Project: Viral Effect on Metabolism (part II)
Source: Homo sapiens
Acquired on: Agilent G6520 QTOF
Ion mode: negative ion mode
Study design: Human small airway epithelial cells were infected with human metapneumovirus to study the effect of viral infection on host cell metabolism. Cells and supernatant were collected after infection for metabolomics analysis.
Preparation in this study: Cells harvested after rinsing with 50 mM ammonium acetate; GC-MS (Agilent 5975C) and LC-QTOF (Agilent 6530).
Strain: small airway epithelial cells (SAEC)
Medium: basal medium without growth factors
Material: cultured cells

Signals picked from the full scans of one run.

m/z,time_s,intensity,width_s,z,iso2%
261.057,421,1.5e3,57,-,-
351.093,421,1.0e3,22,-,-
377.088,422,9.9e2,9,-,-
969.005,422,9.9e2,61,-,-
262.072,423,1.2e3,86,-,-
985.001,423,1.0e3,22,-,-
211.067,424,1.3e3,9,-,-
194.904,424,9.9e2,16,-,-
135.970,425,1.3e3,167,-,-
289.071,425,1.3e3,4,-,-
316.072,426,1.1e3,23,-,-
140.033,428,1.5e3,19,-,-
345.088,430,1.5e3,39,-,-
287.102,431,1.0e3,44,-,-
263.043,432,1.6e3,23,-,-
430.973,432,1.4e3,53,-,-
174.058,432,1.2e3,20,-,-
311.170,433,1.1e3,7,-,-
265.147,434,1.1e3,52,-,-
580.963,434,1.0e3,86,-,-
263.034,436,1.7e3,40,-,-
694.951,437,1.1e3,8,-,-
391.093,437,1.1e3,13,-,-
348.117,438,1.7e3,13,-,-
223.012,438,1.5e3,19,-,-
117.063,438,1.2e3,14,-,-
435.116,438,1.1e3,8,-,-
331.090,439,1.6e3,6,-,-
344.980,439,1.2e3,19,-,-
375.119,440,1.9e3,50,-,-
359.066,440,1.7e3,12,-,-
344.097,440,1.1e3,32,-,-
275.107,440,1.1e3,31,-,-
194.988,440,1.0e3,24,-,-
74.025,441,2.1e3,70,-,-
287.101,441,1.0e3,28,-,-
225.004,442,9.9e2,19,-,-
519.120,443,1.4e3,21,-,-
449.127,443,1.1e3,43,-,-
348.121,444,1.4e3,6,1,-
